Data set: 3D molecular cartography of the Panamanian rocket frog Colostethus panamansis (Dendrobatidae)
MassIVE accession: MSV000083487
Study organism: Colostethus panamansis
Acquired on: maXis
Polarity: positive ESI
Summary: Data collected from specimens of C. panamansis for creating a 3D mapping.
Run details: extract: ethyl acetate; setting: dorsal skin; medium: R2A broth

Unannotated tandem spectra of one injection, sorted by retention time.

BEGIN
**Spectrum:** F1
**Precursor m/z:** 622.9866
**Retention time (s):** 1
peak_mz|Abundance
558.0159|0.33
541.0080|0.13
540.0052|1.00
477.9879|0.39
475.9927|0.23
457.9830|0.05
455.9873|0.19
415.9712|0.16
413.9760|0.16
395.9650|0.05
393.9694|0.22
353.9571|0.05
351.9583|0.09
331.9536|0.10
289.9429|0.07
287.9446|0.05
END

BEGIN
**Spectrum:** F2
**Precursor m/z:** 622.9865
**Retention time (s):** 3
peak_mz|Abundance
558.0160|0.34
541.0099|0.13
540.0057|1.00
478.9871|0.05
477.9894|0.40
475.9942|0.22
457.9827|0.07
455.9869|0.21
415.9724|0.14
413.9768|0.14
395.9684|0.05
393.9697|0.23
351.9599|0.09
331.9548|0.10
291.9377|0.04
289.9435|0.07
287.9468|0.05
269.9366|0.05
END

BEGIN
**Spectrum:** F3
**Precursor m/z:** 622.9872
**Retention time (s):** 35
peak_mz|Abundance
558.0160|0.38
541.0083|0.13
540.0057|1.00
477.9887|0.41
475.9931|0.23
457.9840|0.06
455.9873|0.22
415.9718|0.16
413.9779|0.14
393.9692|0.22
353.9570|0.06
351.9620|0.07
331.9534|0.14
290.9244|0.05
289.9410|0.07
287.9475|0.05
END

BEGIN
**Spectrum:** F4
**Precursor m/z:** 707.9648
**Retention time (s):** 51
peak_mz|Abundance
705.9893|0.43
705.4389|0.05
690.0069|0.18
688.9214|0.05
685.9818|0.12
670.0121|0.07
668.0004|0.09
666.0490|0.05
661.8981|0.05
644.0087|0.14
631.3862|0.06
629.9986|0.08
622.0756|0.10
621.9970|0.06
603.0339|0.21
602.0240|1.00
597.7049|0.05
596.8314|0.06
591.7167|0.06
582.0106|0.12
541.9971|0.05
540.0060|0.19
538.0142|0.10
519.9935|0.06
481.7944|0.06
455.9750|0.08
440.8161|0.06
123.9933|0.06
END

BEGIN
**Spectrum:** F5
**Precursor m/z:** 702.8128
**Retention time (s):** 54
peak_mz|Abundance
362.9254|0.12
242.9218|0.04
226.9513|1.00
158.9631|0.14
END

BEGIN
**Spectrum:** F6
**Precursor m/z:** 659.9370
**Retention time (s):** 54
peak_mz|Abundance
656.9865|0.07
592.8149|0.07
440.8832|0.06
434.9005|0.07
430.9157|0.08
399.8471|0.07
378.9119|0.11
362.9223|0.17
350.9297|0.06
320.8720|0.09
319.1650|0.07
310.9112|0.11
288.9379|0.08
275.8837|0.17
260.9134|0.12
258.9010|0.32
242.9242|1.00
236.9037|0.07
226.9534|0.46
225.9187|0.06
220.9253|0.07
192.9092|0.06
190.9109|0.15
175.9421|0.10
174.9387|0.48
158.9644|0.14
122.9228|0.34
106.9525|0.19
END

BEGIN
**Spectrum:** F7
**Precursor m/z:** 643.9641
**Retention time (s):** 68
peak_mz|Abundance
602.0186|1.00
454.9071|0.28
451.8127|0.47
298.9856|0.25
160.0720|0.32
132.0612|0.36
END

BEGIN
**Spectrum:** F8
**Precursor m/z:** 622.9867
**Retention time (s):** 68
peak_mz|Abundance
559.0181|0.04
558.0165|0.34
541.0095|0.11
540.0048|1.00
478.9868|0.05
477.9889|0.36
475.9942|0.26
457.9807|0.05
455.9872|0.16
415.9714|0.13
413.9756|0.16
395.9655|0.04
393.9693|0.20
373.9605|0.04
353.9536|0.05
351.9589|0.08
331.9522|0.13
329.9600|0.04
289.9414|0.05
287.9456|0.05
125.9922|0.05
END

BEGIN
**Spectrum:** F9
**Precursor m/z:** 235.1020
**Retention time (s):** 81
peak_mz|Abundance
221.9102|0.05
218.1143|0.06
217.9992|0.06
217.1073|0.27
208.1260|0.13
207.1290|0.16
205.0995|0.05
199.0328|0.07
190.1158|0.05
177.0531|0.09
171.0758|0.09
164.1230|0.06
163.1073|0.09
162.1007|0.37
154.0737|0.12
153.0694|0.06
149.0599|0.20
148.0793|0.06
142.0851|0.07
138.0660|0.11
137.0730|0.05
134.0962|0.05
128.0332|0.07
123.0560|0.11
112.0254|0.06
111.0744|0.11
110.0717|1.00
100.0777|0.06
END

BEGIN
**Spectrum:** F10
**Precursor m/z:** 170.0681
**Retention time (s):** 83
peak_mz|Abundance
168.0543|0.07
153.0044|0.14
152.0682|0.11
150.0556|0.11
143.0381|0.08
135.0620|0.12
134.1059|0.06
134.0596|1.00
133.9407|0.05
125.0748|0.06
121.0650|0.05
97.0898|0.07
END

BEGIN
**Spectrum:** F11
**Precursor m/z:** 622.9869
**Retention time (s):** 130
peak_mz|Abundance
559.0206|0.05
558.0164|0.35
541.0067|0.12
540.0057|1.00
477.9889|0.37
475.9937|0.21
457.9832|0.06
455.9856|0.18
415.9723|0.15
413.9767|0.12
395.9660|0.04
393.9705|0.22
353.9550|0.05
351.9595|0.07
331.9536|0.11
289.9420|0.05
END

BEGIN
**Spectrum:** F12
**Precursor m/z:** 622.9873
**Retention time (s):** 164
peak_mz|Abundance
558.0178|0.28
541.0098|0.12
540.0048|1.00
477.9887|0.43
475.9919|0.22
457.9816|0.07
455.9890|0.15
415.9709|0.14
413.9771|0.18
395.9661|0.05
393.9713|0.20
373.9645|0.06
353.9551|0.05
351.9600|0.10
331.9542|0.09
311.9500|0.04
289.9438|0.07
287.9489|0.05
269.9353|0.04
END

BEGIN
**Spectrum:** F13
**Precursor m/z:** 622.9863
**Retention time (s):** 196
peak_mz|Abundance
558.0165|0.31
541.0091|0.14
540.0056|1.00
478.9882|0.05
477.9886|0.35
475.9938|0.24
457.9834|0.05
455.9873|0.17
415.9698|0.12
413.9759|0.14
393.9703|0.21
373.9637|0.05
353.9543|0.05
351.9588|0.07
331.9525|0.12
311.9464|0.05
290.9281|0.05
289.9427|0.06
269.9357|0.04
125.9917|0.05
END

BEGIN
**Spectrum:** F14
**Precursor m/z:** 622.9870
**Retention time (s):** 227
peak_mz|Abundance
559.0144|0.04
558.0176|0.29
541.0104|0.13
540.0060|1.00
478.9908|0.04
477.9892|0.39
475.9933|0.19
457.9836|0.04
455.9877|0.16
415.9729|0.14
413.9760|0.14
393.9695|0.16
351.9609|0.09
331.9527|0.11
289.9423|0.07
269.9371|0.04
END

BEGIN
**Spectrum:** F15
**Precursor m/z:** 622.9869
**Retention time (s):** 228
peak_mz|Abundance
558.0172|0.30
541.0104|0.11
540.0064|1.00
477.9883|0.34
475.9939|0.18
455.9863|0.18
415.9727|0.12
413.9761|0.14
393.9718|0.21
353.9553|0.06
351.9621|0.08
331.9535|0.10
289.9452|0.05
269.9356|0.06
END

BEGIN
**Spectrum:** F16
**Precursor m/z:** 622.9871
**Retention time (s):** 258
peak_mz|Abundance
559.0182|0.05
558.0170|0.37
541.0095|0.11
540.0054|1.00
477.9897|0.40
475.9924|0.24
457.9850|0.07
455.9870|0.19
415.9727|0.14
413.9753|0.16
393.9693|0.21
373.9622|0.06
351.9606|0.09
333.9491|0.05
331.9507|0.11
291.9393|0.05
290.9286|0.05
289.9430|0.08
287.9478|0.05
END

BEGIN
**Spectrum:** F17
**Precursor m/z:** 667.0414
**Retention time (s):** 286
peak_mz|Abundance
624.0370|0.04
623.0273|0.15
622.0286|1.00
540.0110|0.12
END

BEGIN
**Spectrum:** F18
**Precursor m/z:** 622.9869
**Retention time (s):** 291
peak_mz|Abundance
558.0165|0.32
541.0086|0.11
540.0051|1.00
478.9825|0.05
477.9879|0.37
475.9939|0.19
457.9819|0.06
455.9859|0.16
415.9719|0.12
413.9776|0.15
393.9703|0.21
373.9632|0.05
351.9600|0.07
331.9516|0.11
290.9283|0.05
289.9412|0.07
269.9398|0.05
END

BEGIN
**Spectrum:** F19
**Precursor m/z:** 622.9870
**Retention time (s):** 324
peak_mz|Abundance
559.0223|0.04
558.0151|0.28
541.0079|0.11
540.0057|1.00
478.9854|0.05
477.9893|0.33
475.9935|0.20
457.9824|0.05
455.9881|0.18
415.9729|0.12
413.9770|0.09
393.9696|0.25
373.9646|0.04
353.9536|0.04
351.9576|0.07
331.9534|0.12
290.9250|0.05
289.9428|0.06
END

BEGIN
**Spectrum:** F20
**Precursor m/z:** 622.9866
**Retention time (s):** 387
peak_mz|Abundance
559.0150|0.04
558.0172|0.34
541.0076|0.11
540.0051|1.00
477.9878|0.38
475.9914|0.21
457.9830|0.07
455.9863|0.18
415.9709|0.13
413.9763|0.14
395.9692|0.05
393.9705|0.26
373.9636|0.05
353.9567|0.05
352.9423|0.04
351.9605|0.07
331.9530|0.14
290.9240|0.05
289.9410|0.07
END

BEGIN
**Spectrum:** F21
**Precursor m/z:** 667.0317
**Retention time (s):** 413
peak_mz|Abundance
623.0333|0.13
622.0285|1.00
540.0102|0.13
END

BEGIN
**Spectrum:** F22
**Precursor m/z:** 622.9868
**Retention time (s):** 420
peak_mz|Abundance
558.0150|0.31
541.0092|0.13
540.0059|1.00
477.9876|0.38
475.9931|0.19
457.9854|0.05
455.9861|0.17
416.9629|0.04
415.9725|0.12
413.9768|0.14
393.9688|0.20
351.9633|0.06
331.9537|0.07
289.9429|0.05
287.9480|0.04
END

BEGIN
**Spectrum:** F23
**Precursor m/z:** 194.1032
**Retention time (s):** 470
peak_mz|Abundance
136.0483|0.10
135.0435|1.00
107.0512|0.22
END

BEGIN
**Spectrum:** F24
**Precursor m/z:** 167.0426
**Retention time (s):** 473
peak_mz|Abundance
156.9947|0.12
154.9642|0.12
154.0295|0.09
152.0256|0.28
151.0243|1.00
149.0525|0.11
149.0366|0.10
134.0095|0.31
133.0143|0.69
132.9665|0.12
120.0841|0.10
115.0069|0.13
END

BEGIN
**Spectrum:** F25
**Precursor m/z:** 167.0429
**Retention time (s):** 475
peak_mz|Abundance
157.0008|0.05
154.0749|0.04
153.0194|0.06
152.0222|0.10
151.0244|1.00
150.9766|0.04
149.0456|0.11
139.1304|0.07
134.0180|0.07
133.0619|0.06
133.0118|0.23
131.9989|0.05
116.0075|0.09
115.0027|0.07
113.1049|0.04
106.0691|0.06
END

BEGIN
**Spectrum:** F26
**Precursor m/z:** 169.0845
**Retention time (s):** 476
peak_mz|Abundance
167.0555|0.25
154.0758|0.16
154.0232|0.15
153.0040|0.46
152.0681|0.22
151.0210|1.00
149.0426|0.31
148.9787|0.20
144.0757|0.20
141.0980|0.25
136.9905|0.15
135.0120|0.63
134.0162|0.46
133.9481|0.25
133.0134|0.85
132.9544|0.18
127.0952|0.20
113.0663|0.33
110.0382|0.15
96.0806|0.25
END

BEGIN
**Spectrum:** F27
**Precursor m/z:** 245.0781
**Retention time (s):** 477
peak_mz|Abundance
229.0954|0.07
227.0358|0.25
226.0627|0.06
217.1388|0.05
191.0184|0.07
183.1109|0.04
182.0990|0.17
181.0984|1.00
172.9757|0.08
166.9497|0.05
164.9346|0.06
154.0799|0.07
151.0820|0.05
134.0625|0.06
127.0847|0.08
125.0719|0.16
123.0492|0.06
120.0770|0.07
110.1081|0.06
98.0608|0.05
98.0198|0.04
END

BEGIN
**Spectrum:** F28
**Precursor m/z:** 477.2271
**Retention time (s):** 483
peak_mz|Abundance
434.2016|0.06
433.2037|0.21
432.2068|1.00
431.2017|0.08
430.1952|0.06
414.1982|0.11
386.1960|0.10
377.1701|0.04
368.9501|0.05
357.1483|0.04
340.2342|0.05
339.2319|0.06
316.9478|0.04
295.1659|0.05
294.1701|0.34
287.0933|0.06
276.1629|0.06
266.1665|0.06
255.1248|0.05
236.1248|0.05
230.1017|0.05
219.1015|0.05
203.1050|0.04
152.1135|0.04
151.0777|0.05
121.0281|0.04
END

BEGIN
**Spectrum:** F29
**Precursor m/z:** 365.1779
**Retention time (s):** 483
peak_mz|Abundance
338.2282|0.04
325.2110|0.04
319.1585|0.04
281.1144|0.04
281.0848|0.04
260.1938|0.05
220.0962|0.06
217.1255|0.04
216.1447|0.15
215.1386|1.00
188.0756|0.05
180.0437|0.05
174.1276|0.06
169.1371|0.05
168.0950|0.04
166.1298|0.04
165.0195|0.05
151.0762|0.27
136.0818|0.05
130.0385|0.04
126.0927|0.04
116.0717|0.10
110.0717|0.05
95.0865|0.05
END

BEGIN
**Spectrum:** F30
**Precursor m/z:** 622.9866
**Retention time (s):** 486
peak_mz|Abundance
559.0148|0.04
558.0161|0.32
541.0072|0.12
540.0057|1.00
478.9822|0.05
477.9887|0.33
475.9920|0.25
457.9802|0.07
455.9881|0.17
415.9713|0.12
413.9742|0.18
393.9704|0.22
373.9624|0.05
353.9544|0.06
352.9438|0.05
351.9592|0.08
333.9479|0.04
331.9529|0.13
309.9493|0.05
291.9390|0.06
290.9269|0.05
289.9416|0.06
269.9353|0.05
245.9364|0.04
125.9913|0.05
END

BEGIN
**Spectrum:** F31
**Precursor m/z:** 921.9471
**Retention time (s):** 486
peak_mz|Abundance
920.1870|0.54
792.9615|0.39
765.8689|0.36
763.5665|0.55
729.7930|0.38
718.5585|0.40
694.1433|0.56
682.6229|0.37
644.2759|0.38
644.0197|0.55
637.2282|0.38
623.4327|0.54
622.0228|1.00
612.4688|0.46
605.0570|0.41
543.6397|0.46
528.5760|0.47
484.1808|0.37
466.4933|0.41
444.1051|0.51
388.9999|0.40
323.9996|0.36
321.8636|0.46
301.1346|0.70
281.0208|0.40
267.9370|0.36
211.1367|0.38
189.0166|0.45
END

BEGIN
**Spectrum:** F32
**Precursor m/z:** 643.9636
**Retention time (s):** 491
peak_mz|Abundance
637.9478|0.36
619.9695|0.53
617.9578|0.45
602.0161|1.00
599.7557|0.51
573.9872|0.38
531.4857|0.34
523.6067|0.72
511.8124|0.36
494.3897|0.43
494.2947|0.38
492.8297|0.39
460.0524|0.37
452.2865|0.49
422.4686|0.49
420.0435|0.34
415.9930|0.42
401.8333|0.35
356.9578|0.41
305.0352|0.40
298.1752|0.43
278.2474|0.47
197.9807|0.43
195.0357|0.51
176.0607|0.53
175.0829|0.42
170.0780|0.38
109.0760|0.45
END

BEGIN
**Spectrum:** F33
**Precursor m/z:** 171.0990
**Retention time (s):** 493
peak_mz|Abundance
169.0767|1.00
169.0338|0.07
169.0039|0.08
140.0527|0.06
132.0531|0.05
126.0922|0.06
116.0535|0.05
115.0532|0.22
114.0907|0.07
97.0641|0.07
END

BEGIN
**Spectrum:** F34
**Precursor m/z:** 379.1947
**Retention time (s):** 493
peak_mz|Abundance
239.0015|0.05
230.1540|0.13
229.1544|1.00
220.1331|0.09
183.1513|0.07
167.0822|0.06
151.0722|0.23
136.9926|0.04
END

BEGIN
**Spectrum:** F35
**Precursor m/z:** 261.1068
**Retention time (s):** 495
peak_mz|Abundance
246.1000|0.06
224.9949|0.05
221.0078|0.04
220.9026|0.04
215.1055|0.06
211.9541|0.05
205.8826|0.04
198.1309|0.21
198.0863|0.05
197.1287|1.00
187.0903|0.05
184.9091|0.04
180.1118|0.07
175.0871|0.08
174.0917|0.10
169.1346|0.12
167.1159|0.06
148.9760|0.05
142.1025|0.05
141.0990|0.16
128.0486|0.06
113.1067|0.05
109.0731|0.05
99.0906|0.07
END

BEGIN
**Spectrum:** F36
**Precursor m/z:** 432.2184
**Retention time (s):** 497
peak_mz|Abundance
388.1995|0.15
387.1988|0.40
304.9720|0.10
294.2200|0.12
291.1737|0.09
275.1314|0.12
267.2310|0.13
261.1266|0.29
250.1609|0.14
250.1015|0.09
249.1563|0.24
247.0850|0.09
235.1509|0.09
221.1614|0.27
208.8928|0.10
203.9740|0.10
182.1330|0.46
165.1359|0.09
164.1068|0.12
152.0667|0.09
151.0733|0.11
137.0710|1.00
135.9142|0.11
129.1055|0.12
125.0735|0.16
122.0930|0.09
110.0378|0.09
109.0383|0.10
END

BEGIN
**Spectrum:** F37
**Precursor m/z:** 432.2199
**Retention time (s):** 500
peak_mz|Abundance
388.1855|0.15
387.1911|0.13
336.1574|0.15
312.0345|0.16
286.8990|0.14
282.6942|0.17
277.1118|0.13
271.1067|0.19
267.1755|0.24
258.1245|0.19
250.1369|0.15
249.1566|0.45
235.1073|0.18
230.1120|0.19
227.1385|0.19
226.1577|0.16
222.1505|0.20
221.1642|0.54
197.1256|0.73
187.1057|0.14
183.1265|0.18
182.1292|1.00
171.0948|0.18
169.1303|0.15
167.1169|0.14
137.0711|0.51
125.0731|0.19
103.1238|0.19
END

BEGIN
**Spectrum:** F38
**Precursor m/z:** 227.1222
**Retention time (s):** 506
peak_mz|Abundance
214.1103|1.00
212.1326|0.12
211.1240|0.22
209.1300|0.12
202.9644|0.16
201.1366|0.14
200.1044|0.14
199.1389|0.14
196.1042|0.09
187.1257|0.16
186.0924|0.27
181.1318|0.34
181.0960|0.15
172.0992|0.13
170.0708|0.17
163.1192|0.15
158.0932|0.15
157.0886|0.10
153.1381|0.53
153.1014|0.10
144.0782|0.11
136.1102|0.18
125.0715|0.20
124.1097|0.37
115.0576|0.08
114.0910|0.17
114.0562|0.25
111.0906|0.08
END

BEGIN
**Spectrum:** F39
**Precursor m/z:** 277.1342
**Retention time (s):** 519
peak_mz|Abundance
232.1301|0.08
205.1417|0.04
204.1358|0.28
171.1120|0.19
148.0751|0.04
136.0756|1.00
135.0682|0.04
130.0680|0.04
121.0647|0.08
119.0491|0.19
114.0898|0.09
108.0535|0.06
107.0498|0.33
END

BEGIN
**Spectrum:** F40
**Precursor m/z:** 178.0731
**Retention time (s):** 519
peak_mz|Abundance
174.9860|0.04
161.0780|0.05
160.0745|0.31
143.0547|0.05
142.0650|0.24
140.0482|0.18
133.0830|0.06
133.0451|0.06
132.1265|0.05
132.0804|1.00
132.0466|0.79
131.0632|0.06
130.0644|0.14
120.0793|0.07
118.0635|0.29
117.0583|0.48
116.0489|0.18
115.0549|0.51
107.0763|0.06
106.0652|0.17
105.0689|0.09
104.0516|0.12
103.0524|0.05
96.9383|0.05
END

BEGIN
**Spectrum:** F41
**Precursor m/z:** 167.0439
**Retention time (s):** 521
peak_mz|Abundance
157.0012|0.28
152.0267|0.43
151.0211|1.00
149.0429|0.41
139.1233|0.18
135.0090|0.17
134.0111|0.33
133.0105|0.78
124.0856|0.17
122.9924|0.21
120.0861|0.24
118.0645|0.21
115.0058|0.41
113.0400|0.17
104.9874|0.27
END

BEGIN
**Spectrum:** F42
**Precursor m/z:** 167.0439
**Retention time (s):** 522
peak_mz|Abundance
159.0030|0.10
157.0033|0.08
153.9999|0.08
153.0204|0.09
152.0233|0.10
151.0241|1.00
150.0038|0.09
149.9588|0.09
149.0421|0.23
133.0180|0.31
121.9685|0.07
115.0043|0.14
103.0586|0.13
END

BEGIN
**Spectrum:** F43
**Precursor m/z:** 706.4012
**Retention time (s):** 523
peak_mz|Abundance
685.2733|0.69
644.0274|0.79
608.4716|0.67
598.7471|0.70
581.9957|0.73
546.9560|0.82
512.5701|0.70
495.0222|0.87
490.1385|0.64
481.4530|0.74
473.1207|0.67
416.4515|0.69
411.0492|0.82
393.0383|0.69
388.9059|0.72
385.9901|1.00
378.9895|0.94
356.0767|0.81
347.0695|0.82
324.9818|0.65
312.0959|0.71
283.1075|0.67
267.9960|0.71
260.1151|0.75
242.1480|0.76
189.0863|0.75
181.1307|0.82
140.0576|0.79
END

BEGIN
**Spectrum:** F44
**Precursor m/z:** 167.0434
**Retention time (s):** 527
peak_mz|Abundance
153.1089|0.09
153.0227|0.18
152.0263|0.41
151.0224|1.00
150.9714|0.08
134.0089|0.17
133.0134|0.80
115.0012|0.08
106.0700|0.13
104.0495|0.08
103.0671|0.08
END

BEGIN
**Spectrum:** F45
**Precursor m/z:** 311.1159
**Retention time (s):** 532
peak_mz|Abundance
303.1143|0.09
284.1431|0.08
283.1471|0.09
238.1209|0.28
221.0977|0.05
211.1403|0.06
205.0956|0.18
177.1045|0.05
147.0425|0.05
146.0615|0.10
144.0779|0.05
137.0792|0.08
136.0753|1.00
135.0683|0.07
132.0804|0.06
121.0848|0.08
120.0816|0.62
119.0502|0.17
114.0422|0.14
113.0353|0.06
108.0526|0.10
107.0495|0.42
105.0687|0.05
103.0564|0.04
END

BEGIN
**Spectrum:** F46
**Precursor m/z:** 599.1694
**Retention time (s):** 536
peak_mz|Abundance
596.2190|0.04
556.6990|0.05
375.0090|0.05
371.0693|0.04
367.0690|0.04
341.1824|0.06
340.1617|0.06
337.8389|0.05
323.1414|0.11
323.0530|0.10
322.1400|0.18
321.2435|0.05
321.1294|1.00
316.8802|0.04
316.1825|0.05
301.0737|0.18
301.0430|0.08
286.1086|0.06
226.8852|0.05
218.0696|0.05
213.1063|0.06
204.0444|0.05
151.0733|0.04
END

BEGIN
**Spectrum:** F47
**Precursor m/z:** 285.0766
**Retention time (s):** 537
peak_mz|Abundance
276.8739|0.07
268.9544|0.12
266.1307|0.09
245.1283|0.14
242.9418|0.08
239.0923|0.07
238.0264|0.08
231.8917|0.07
226.0650|0.07
210.0732|0.07
199.0633|0.08
190.0398|0.07
177.1424|0.07
162.1206|0.07
154.0697|0.08
145.8768|0.07
137.0459|1.00
135.0789|0.09
131.0503|0.13
130.0641|0.14
128.1103|0.08
120.1168|0.09
105.0633|0.10
104.0565|0.12
103.0548|0.53
102.9511|0.07
101.0628|0.07
97.0820|0.09
END

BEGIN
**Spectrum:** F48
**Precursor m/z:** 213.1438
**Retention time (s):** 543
peak_mz|Abundance
187.1653|0.04
185.1620|0.18
170.1152|0.04
168.1381|0.19
154.0702|0.05
150.1132|0.05
141.1491|0.11
140.1432|1.00
126.0952|0.04
114.0919|0.26
114.0393|0.05
113.0365|0.12
100.0779|0.13
END

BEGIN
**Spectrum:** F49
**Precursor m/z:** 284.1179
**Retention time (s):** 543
peak_mz|Abundance
170.0609|0.12
159.0911|0.09
131.0660|0.11
130.0648|1.00
END

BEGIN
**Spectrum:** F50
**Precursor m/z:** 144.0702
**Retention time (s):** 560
peak_mz|Abundance
142.0654|0.24
134.0585|0.13
128.0574|0.10
126.0473|0.10
118.0695|0.17
117.0674|0.72
116.0660|0.17
116.0477|0.06
115.0537|1.00
103.0527|0.26
END

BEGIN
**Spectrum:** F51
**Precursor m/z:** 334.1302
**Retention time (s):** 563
peak_mz|Abundance
316.9946|0.05
314.0788|0.05
310.8488|0.06
233.0789|0.11
233.0278|0.06
230.0374|0.07
226.0352|0.07
225.0413|0.08
223.0552|0.05
214.0541|0.08
213.9576|0.06
209.0407|0.07
205.0404|0.08
192.9762|0.06
184.9649|0.08
175.0818|0.07
174.0795|0.07
170.0533|0.05
162.9693|0.07
149.0597|0.09
145.0946|0.06
131.0681|0.14
130.0655|1.00
119.0547|0.06
117.0632|0.10
114.0844|0.07
111.0792|0.08
105.0345|0.08
END
